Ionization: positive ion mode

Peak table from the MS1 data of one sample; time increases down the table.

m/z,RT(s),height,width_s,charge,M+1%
543.220,201,1.2e2,2,-,-
1310.289,201,1.1e2,2,-,-
1390.261,201,5.2e1,2,-,-
993.278,201,4.9e1,5,-,-
946.215,201,3.5e1,5,-,-
753.089,202,1.0e2,4,-,-
996.092,202,7.6e1,5,-,-
209.059,202,7.6e1,4,-,-
499.178,202,5.1e1,2,-,-
368.102,202,4.8e1,3,-,-
189.049,202,4.1e1,3,-,-
502.991,202,1.1e2,4,-,-
422.030,202,8.6e1,4,-,-
532.067,202,6.0e1,5,-,-
518.077,203,5.5e1,5,-,-
367.095,203,3.6e1,4,-,-
502.984,203,9.0e1,5,-,-
225.077,206,1.3e2,3,-,-
354.005,206,7.5e1,4,-,-
440.040,206,7.4e1,2,-,-
404.154,206,5.9e1,3,-,-
148.080,208,7.3e1,3,-,-
310.147,210,7.7e1,3,-,-
141.960,210,7.4e1,10,-,-
234.096,211,3.5e1,6,-,-
457.107,211,8.0e1,6,-,-
369.116,212,1.3e2,7,1,23
757.220,213,1.2e2,3,1,49
186.957,213,6.2e1,25,-,-
279.134,214,9.2e1,3,-,-
327.201,215,6.1e1,3,-,-
141.960,216,7.5e1,15,-,-
366.178,216,3.9e1,3,-,-
430.155,219,3.6e1,3,-,-
130.009,220,6.1e1,26,-,-
102.013,220,3.6e1,3,-,-
370.126,221,4.3e1,5,-,-
128.106,223,3.7e1,3,-,-
374.118,223,3.5e1,4,-,-
353.136,223,6.7e1,3,-,-
